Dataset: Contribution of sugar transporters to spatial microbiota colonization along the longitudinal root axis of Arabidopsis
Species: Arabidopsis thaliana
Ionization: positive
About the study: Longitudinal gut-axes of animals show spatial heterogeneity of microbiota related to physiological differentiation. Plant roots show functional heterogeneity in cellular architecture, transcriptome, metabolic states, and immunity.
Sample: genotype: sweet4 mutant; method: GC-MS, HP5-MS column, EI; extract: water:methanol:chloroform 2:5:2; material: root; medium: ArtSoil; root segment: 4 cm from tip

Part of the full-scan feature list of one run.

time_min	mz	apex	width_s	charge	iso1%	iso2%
11.11	245.1	4.8e4	2	1	24	8
11.11	215.1	4.5e4	2	-	-	-
11.11	143.0	4.4e4	2	1	15	25
11.11	69.1	3.5e4	2	-	-	-
11.11	117.0	3.1e4	2	1	11	10
11.11	139.1	2.8e4	2	1	12	29
11.11	231.1	2.1e4	2	1	22	9
11.11	213.1	2.1e4	2	-	-	-
11.11	111.1	2.0e4	2	1	11	-
11.11	125.1	1.9e4	2	-	-	-
11.11	127.1	1.7e4	2	1	16	-
11.23	176.1	3.9e4	2	1	17	10
11.23	217.1	3.7e4	1	-	-	-
11.24	232.1	4.2e5	2	1	21	9
11.24	218.1	8.3e4	2	1	22	10
11.24	100.1	6.1e4	2	1	13	6
11.24	202.1	3.4e4	2	1	21	27
11.24	188.1	3.4e4	2	-	-	-
11.24	117.0	1.8e4	2	1	15	20
11.25	73.1	2.0e5	3	1	11	-
11.27	156.1	5.3e5	2	1	13	5
11.27	258.1	5.9e4	2	1	23	9
11.27	230.1	4.4e4	2	1	22	-
11.28	84.1	2.5e4	2	-	-	-
11.33	174.1	2.1e5	2	1	19	9
11.33	304.1	6.5e4	2	1	30	18
11.39	117.0	2.7e4	2	1	12	9
11.39	229.2	2.0e4	2	1	26	-
11.39	159.1	2.0e4	2	1	18	8
11.39	245.1	1.9e4	2	1	22	7
11.39	73.1	5.7e4	3	-	-	-
11.39	173.1	5.6e4	2	1	19	7
11.39	97.1	4.2e4	2	1	9	19
11.39	155.1	4.1e4	2	-	-	-
11.39	231.1	1.8e4	2	1	21	7
11.40	314.1	2.1e4	2	1	29	15
11.46	263.2	2.6e5	2	1	23	6
11.46	278.2	4.2e4	2	1	23	7
11.62	221.1	1.7e4	2	-	-	-
11.69	217.1	1.8e4	2	1	23	11
11.79	383.2	2.5e4	2	1	27	12
11.79	363.1	2.1e4	2	1	21	9
11.80	148.1	2.2e5	2	1	16	-
11.80	174.1	9.4e4	2	1	14	5
11.80	133.1	1.8e4	2	-	-	-
11.92	159.1	2.0e4	2	1	15	8
11.94	306.1	1.7e4	2	1	31	17
12.04	239.0	2.2e4	1	1	22	10
12.04	342.1	2.9e4	1	1	34	17
12.18	246.1	4.6e5	2	1	21	9
12.18	73.1	1.3e5	2	1	11	-
12.18	128.1	8.5e4	2	-	-	-
12.18	156.1	6.7e4	2	1	16	16
12.18	230.1	4.7e4	2	1	21	12
12.18	84.1	2.7e4	2	-	-	-
12.18	218.1	2.1e4	2	1	25	10
12.18	129.0	2.0e4	2	-	-	-
12.18	100.0	1.8e4	2	-	-	-
12.18	348.2	3.5e4	2	1	30	16
12.27	218.1	4.9e4	2	1	21	9
12.27	192.1	3.3e4	2	1	18	5
12.33	188.1	1.8e4	2	1	22	19
12.50	355.1	1.5e5	2	1	36	24
12.50	73.1	7.9e4	3	1	10	-
12.50	221.1	5.0e4	2	1	23	13
12.50	281.0	4.1e4	2	1	29	18
12.50	401.0	3.2e4	2	1	41	30
12.67	73.1	1.6e5	2	-	-	-
12.67	116.1	1.3e5	2	-	-	-
12.67	132.1	7.3e4	2	-	-	-
12.67	188.1	6.6e4	2	1	23	18
12.67	141.1	6.1e4	2	1	17	10
12.67	131.0	3.0e4	2	-	-	-
12.67	100.0	2.3e4	2	-	-	-
12.67	74.1	2.2e4	2	-	-	-
12.67	258.1	2.1e4	2	1	27	12
12.67	159.1	1.8e4	2	1	18	8
12.67	231.1	1.3e5	2	1	23	10
12.67	218.1	3.0e4	2	1	23	12
12.67	117.0	2.8e4	2	-	-	-
12.67	202.1	2.5e4	2	-	-	-
12.67	133.0	1.9e4	2	-	-	-
12.86	173.1	3.0e4	2	1	15	10
12.86	156.1	2.1e4	2	-	-	-
12.86	155.1	1.7e4	2	-	-	-
12.90	268.1	2.6e4	2	1	23	11
12.90	199.1	6.7e4	2	1	15	6
12.91	277.2	2.5e4	2	1	27	9
12.96	97.1	1.7e4	2	-	-	-
12.97	84.1	3.8e4	2	-	-	-
12.97	156.1	2.6e4	2	1	19	8
13.02	100.1	9.9e4	2	1	8	-
13.02	113.1	2.8e4	2	-	-	-
13.02	114.1	2.3e4	2	-	-	-
13.04	217.1	1.2e5	2	1	22	9
13.04	204.1	1.2e5	2	1	20	9
13.04	73.1	1.1e5	2	1	11	-
13.04	333.2	3.3e4	1	1	33	15
13.04	191.1	2.4e4	2	1	19	11
13.04	129.0	2.2e4	2	-	-	-
13.04	189.1	1.9e4	2	1	23	-
13.05	260.1	1.8e4	2	1	25	13
13.25	156.1	3.0e4	2	-	-	-
13.26	217.1	2.5e5	2	-	-	-
13.26	73.1	2.0e5	2	1	10	-
13.26	205.1	1.3e5	2	1	21	12
13.26	319.1	1.2e5	2	1	29	14
13.26	103.1	8.8e4	2	1	11	6
13.26	218.1	6.9e4	2	-	-	-
13.26	129.1	6.4e4	2	-	-	-
13.26	227.1	5.8e4	1	1	27	26
13.26	203.1	5.7e4	2	-	-	-
13.26	189.1	5.1e4	2	-	-	-
13.26	204.1	5.1e4	2	-	-	-
13.26	117.0	3.7e4	2	-	-	-
13.26	317.2	3.0e4	2	1	29	-
13.26	219.1	2.7e4	2	1	18	-
13.26	133.0	2.7e4	2	-	-	-
13.26	277.1	2.2e4	2	1	32	18
13.26	131.0	2.2e4	3	-	-	-
13.26	332.2	2.0e4	2	1	32	16
13.26	243.1	1.9e4	2	1	27	30
13.26	307.1	7.7e4	2	1	29	15
13.26	128.0	3.5e4	2	-	-	-
13.26	191.1	2.5e4	2	1	17	10
13.27	155.1	5.6e4	2	-	-	-
13.27	146.1	1.9e4	3	-	-	-
13.27	186.1	5.6e4	2	1	15	-
13.27	171.0	2.0e4	2	-	-	-
13.42	117.1	1.9e4	3	1	14	11
13.52	292.1	3.1e4	2	-	-	-
13.52	217.1	5.6e4	2	-	-	-
13.52	205.1	5.0e4	2	1	19	18
13.52	333.1	3.4e4	2	-	-	-
13.52	103.0	2.4e4	3	1	13	-
13.53	357.1	3.4e4	2	1	28	17
13.53	299.1	3.6e4	2	1	24	-
13.56	155.1	3.2e5	2	-	-	-
13.56	128.1	5.9e4	2	-	-	-
13.56	74.1	4.2e4	2	-	-	-
13.56	114.1	2.9e4	2	-	-	-
13.56	100.1	2.9e4	2	-	-	-
13.56	139.1	2.5e4	2	-	-	-
13.56	116.0	2.3e4	2	-	-	-
13.56	156.1	7.7e5	2	1	15	5
13.56	73.1	3.2e5	3	-	-	-
13.56	245.1	2.4e5	2	1	23	10
13.56	203.1	1.0e5	2	-	-	-
13.56	75.0	9.9e4	3	1	8	-
13.56	347.2	6.5e4	2	1	32	16
13.56	131.0	6.1e4	2	-	-	-
13.56	229.1	4.2e4	2	-	-	-
13.56	145.1	3.9e4	2	-	-	-
13.56	126.0	3.3e4	2	-	-	-
13.56	149.0	3.2e4	5	1	12	7
13.56	227.1	3.1e4	2	-	-	-
13.56	204.1	2.7e4	2	-	-	-
13.56	230.1	2.5e4	2	-	-	-
13.56	301.1	2.4e4	2	1	31	19
13.56	362.2	2.3e4	2	1	35	16
13.56	129.1	2.2e4	4	-	-	-
13.56	273.1	2.2e4	2	1	28	12
13.56	130.0	2.0e4	2	-	-	-
13.56	115.0	2.0e4	2	-	-	-
13.56	142.0	1.9e4	2	-	-	-
13.56	188.1	1.9e4	2	-	-	-
13.56	133.0	3.0e4	3	-	-	-
13.57	257.1	2.1e4	2	-	-	-
13.57	218.1	8.8e4	2	-	-	-
13.57	232.1	3.7e4	2	1	27	10
13.57	219.1	3.6e4	2	1	18	-
13.57	191.1	1.9e4	2	1	22	14
13.58	217.1	3.2e5	1	-	-	-
13.58	450.2	2.8e4	2	1	42	23
13.58	305.1	2.0e4	1	1	28	-
13.62	292.1	1.9e4	2	1	33	16
13.74	217.1	2.3e4	2	-	-	-
13.75	292.1	3.9e4	2	1	30	15
13.82	77.0	3.5e4	3	-	-	-
13.82	214.1	4.5e4	2	1	17	4
13.82	121.0	3.4e4	2	1	11	-
13.82	120.0	3.1e4	2	-	-	-
13.89	73.1	8.3e4	3	1	10	-
13.89	221.1	5.1e4	2	1	24	15
13.89	341.0	3.7e4	2	1	35	25
13.89	429.1	9.9e4	2	1	42	-
13.89	355.1	5.5e4	2	1	37	24
13.89	431.1	3.1e4	2	1	28	11
13.89	281.0	2.7e4	2	1	31	18
13.89	207.0	2.3e4	2	1	22	16
13.89	401.0	1.7e4	2	1	42	26
13.97	204.1	3.8e4	2	1	23	11
13.97	191.1	2.0e4	2	1	19	-
14.01	273.1	1.1e5	2	1	23	11
14.01	73.1	7.0e4	3	1	11	-
14.01	347.1	2.7e4	2	1	32	19
14.01	375.1	2.7e4	2	1	32	16
14.01	363.1	2.6e4	2	1	31	17
14.09	285.2	1.8e4	2	1	24	7
14.09	117.0	1.7e4	4	-	-	-
14.29	73.1	7.0e4	4	1	12	-
14.29	173.0	3.3e4	2	1	16	10
14.29	157.0	2.6e4	2	1	14	9
14.29	316.1	2.1e4	2	1	28	12
14.29	290.1	1.8e4	2	1	29	-
14.32	245.1	5.9e4	5	1	21	12
14.53	103.0	2.4e4	3	1	13	-
14.53	307.1	2.2e4	2	1	34	17
14.59	217.1	7.0e4	2	1	22	-
14.59	205.1	4.9e4	2	1	20	-
14.59	275.1	3.1e4	2	1	24	26
14.59	219.1	2.4e4	2	-	-	-
14.59	292.1	2.3e4	2	1	33	14
14.59	247.1	2.2e4	2	1	21	10
14.59	305.1	1.7e4	2	1	33	-
14.59	103.0	2.8e4	3	1	12	-
14.59	157.0	2.2e4	2	-	-	-
14.59	133.0	2.3e4	2	-	-	-
14.59	204.1	2.0e4	2	-	-	-
14.60	73.1	3.7e5	2	1	10	-
14.60	188.1	1.8e5	2	-	-	-
14.60	187.1	1.4e5	2	-	-	-
14.60	243.1	1.1e5	2	1	24	29
14.60	189.1	1.0e5	2	-	-	-
14.60	100.0	9.2e4	2	-	-	-
14.60	201.1	6.9e4	2	-	-	-
14.60	261.1	6.5e4	2	1	28	16
14.60	316.1	5.8e4	2	-	-	-
14.60	357.1	4.9e4	2	1	37	20
14.60	171.1	4.9e4	2	-	-	-
14.60	146.1	4.8e4	2	-	-	-
14.60	173.1	3.9e4	2	-	-	-
14.60	131.0	3.0e4	2	-	-	-
14.60	130.0	2.9e4	2	-	-	-
14.60	190.1	2.7e4	2	-	-	-
14.60	258.1	2.7e4	2	-	-	-
14.60	172.1	2.6e4	2	-	-	-
14.60	174.0	2.5e4	2	-	-	-
14.60	317.1	2.4e4	2	-	-	-
14.60	202.1	2.1e4	2	-	-	-
14.60	72.1	2.0e4	2	-	-	-
14.60	116.0	1.7e4	2	-	-	-
14.60	331.1	5.2e5	2	1	31	15
14.60	431.2	1.5e5	1	1	37	21
14.60	446.2	1.4e5	1	1	41	22
14.60	356.2	3.9e4	2	-	-	-
14.60	330.1	3.6e4	2	-	-	-
14.61	307.1	2.1e4	3	1	29	17
14.64	518.3	4.1e4	2	1	49	-
14.64	428.2	2.7e4	2	1	40	24
14.68	191.1	1.2e5	2	1	18	9
14.68	204.1	3.4e5	3	-	-	-
14.75	205.1	1.2e6	2	1	20	10
14.75	73.1	8.5e5	2	1	9	10
14.75	147.1	7.6e5	2	1	16	10
14.75	160.1	5.9e5	2	1	17	5
14.75	217.1	5.0e5	2	1	21	9
14.75	103.1	2.0e5	2	1	10	17
14.75	157.1	1.9e5	2	1	19	10
14.75	129.1	1.7e5	2	-	-	-
14.75	229.1	1.6e5	2	1	27	-
14.75	117.0	1.4e5	2	1	11	9
14.75	189.1	1.2e5	2	1	24	-
14.75	133.0	1.1e5	2	1	16	9
14.75	307.1	7.0e4	2	1	28	12
14.75	291.1	6.8e4	2	1	30	19
14.75	305.1	5.8e4	2	-	-	-
14.75	277.1	5.6e4	2	1	32	18
14.75	89.0	4.6e4	2	1	9	8
14.75	131.0	4.3e4	3	-	-	-
14.75	262.1	4.0e4	2	1	25	11
14.75	130.0	3.5e4	2	-	-	-
14.75	233.1	3.5e4	2	-	-	-
14.75	216.1	3.4e4	2	-	-	-
14.75	201.1	3.4e4	3	-	-	-
14.75	163.0	2.9e4	2	1	15	10
14.75	234.1	2.3e4	2	1	27	11
14.75	306.1	2.3e4	2	-	-	-
14.75	232.1	2.1e4	2	-	-	-
14.75	101.0	2.0e4	2	-	-	-
14.75	244.1	1.9e4	2	-	-	-
14.75	177.1	1.8e4	2	1	19	12
14.75	203.1	1.7e4	2	-	-	-
14.75	319.2	1.8e6	2	1	30	15
14.75	191.1	6.6e4	2	1	19	9
14.75	231.1	6.2e4	2	-	-	-
14.75	364.2	5.5e4	2	-	-	-
14.75	274.1	4.3e4	2	-	-	-
14.75	221.1	2.9e4	2	1	23	13
14.75	365.2	2.7e4	2	-	-	-
14.75	143.0	2.3e4	2	-	-	-
14.75	100.0	2.2e4	3	-	-	-
14.75	300.1	1.9e4	2	1	29	-
14.75	374.2	1.9e4	2	1	35	-
14.75	246.1	1.8e4	2	-	-	-
14.75	269.1	1.7e4	2	-	-	-
14.80	174.1	5.3e4	2	-	-	-
14.80	317.2	3.5e4	2	1	34	-
14.80	156.1	3.3e4	2	-	-	-
14.82	154.1	2.9e4	2	-	-	-
14.91	73.1	1.8e5	2	1	10	-
14.91	160.1	8.7e4	2	1	19	5
14.91	103.0	6.2e4	2	1	11	10
14.91	157.1	3.4e4	2	1	16	13
14.91	129.0	3.2e4	2	-	-	-
14.91	133.0	3.2e4	2	-	-	-
14.91	229.1	2.6e4	2	-	-	-
14.91	319.1	2.7e5	2	1	31	16
14.91	205.1	1.9e5	2	1	20	12
14.91	217.1	7.8e4	2	-	-	-
14.91	117.0	2.5e4	3	1	12	14
14.91	204.1	2.2e4	2	-	-	-
14.91	189.1	2.1e4	2	-	-	-
14.95	218.1	1.3e5	2	1	21	9
15.02	205.1	4.9e4	2	1	20	-
15.02	103.0	1.7e4	2	1	11	-
15.02	319.2	7.5e4	2	1	31	15
15.02	217.1	3.8e4	2	1	24	11
15.10	332.1	2.2e4	2	-	-	-
15.13	73.1	7.4e4	3	-	-	-
15.13	207.0	2.7e4	2	1	22	12
15.13	281.0	8.3e4	2	1	28	17
15.13	221.1	4.9e4	2	1	23	13
15.13	429.1	3.7e4	2	1	43	-
15.13	355.1	3.7e4	2	1	38	23
15.13	503.2	3.6e4	2	1	50	-
15.13	341.0	2.9e4	2	1	35	23
15.33	73.1	1.6e5	2	1	9	-
15.33	133.0	1.9e4	2	-	-	-
15.34	204.1	5.0e5	2	1	21	9
15.34	191.1	2.5e5	2	1	19	9
15.34	217.1	1.2e5	2	1	27	13
15.34	189.1	2.9e4	2	-	-	-
15.34	129.0	2.6e4	2	-	-	-
15.34	103.0	2.0e4	2	1	13	-
15.55	103.1	2.0e4	2	1	11	-
15.55	73.1	8.8e4	3	-	-	-
15.55	292.1	8.2e4	2	1	28	14
15.55	217.1	5.4e4	2	1	22	15
15.55	319.2	5.2e4	2	1	31	18
15.55	205.1	4.4e4	2	1	21	-
15.55	305.1	3.7e4	2	1	32	-
15.55	333.1	3.0e4	2	1	32	17
15.63	117.0	5.2e5	2	1	10	5
15.63	73.1	3.0e5	2	1	11	-
15.63	132.0	2.9e5	2	-	-	-
15.63	75.0	2.3e5	2	1	7	6
15.63	145.1	1.8e5	2	1	14	-
15.63	131.0	8.4e4	2	-	-	-
15.63	69.1	3.9e4	2	-	-	-
15.63	95.1	2.4e4	2	-	-	-
15.63	97.1	2.3e4	2	-	-	-
15.63	185.1	2.2e4	2	1	20	-
15.63	159.0	2.1e4	2	1	17	7
15.63	98.1	2.0e4	2	-	-	-
15.63	143.0	1.8e4	2	-	-	-
15.64	313.2	7.1e5	2	1	25	6
15.64	129.0	2.1e5	2	1	14	-
15.64	328.3	6.7e4	2	1	27	8
15.64	201.1	6.5e4	2	1	17	8
15.64	133.0	6.0e4	2	-	-	-
15.64	285.2	3.8e4	2	1	26	8
15.64	269.2	3.7e4	2	1	30	29
15.64	116.1	2.9e4	2	-	-	-
15.64	83.1	2.5e4	2	-	-	-
15.64	243.1	2.2e4	2	1	23	10
15.64	187.1	2.2e4	2	-	-	-
15.64	81.1	2.0e4	2	-	-	-
15.94	259.1	6.9e4	2	1	24	10
15.94	189.1	3.9e4	2	1	18	-
15.94	100.0	2.2e4	3	-	-	-
16.00	159.1	4.9e4	2	1	16	4
16.00	258.1	1.4e5	2	-	-	-
16.00	243.1	4.1e4	2	1	20	7
16.05	218.1	3.6e4	5	-	-	-
16.09	205.1	3.1e4	5	-	-	-
16.09	103.0	2.5e4	6	-	-	-
16.10	319.1	2.0e4	5	-	-	-
16.10	217.1	1.0e5	5	-	-	-
16.10	73.1	1.0e5	8	-	-	-
16.10	129.0	1.8e4	4	-	-	-
16.11	204.1	4.0e4	2	-	-	-
16.11	361.2	7.1e4	2	1	33	19
16.24	305.1	1.7e5	2	1	28	15
16.24	217.1	1.7e5	2	1	21	10
16.24	318.1	9.2e4	2	-	-	-
16.24	191.1	8.4e4	2	1	19	10
16.24	319.2	4.2e4	2	-	-	-
16.24	265.1	4.0e4	2	1	27	-
16.24	204.1	3.3e4	2	-	-	-
16.24	320.1	1.8e4	2	1	32	10
16.24	129.0	1.8e4	2	-	-	-
16.25	73.1	1.2e5	3	1	9	-
16.25	432.2	1.9e4	2	-	-	-
16.25	133.0	1.8e4	2	-	-	-
16.26	355.1	1.4e5	2	1	37	24
16.26	281.0	6.8e4	2	1	32	17
16.26	221.1	6.5e4	2	1	24	14
16.26	207.0	3.1e4	3	1	23	14
16.26	429.1	2.4e4	2	1	40	28
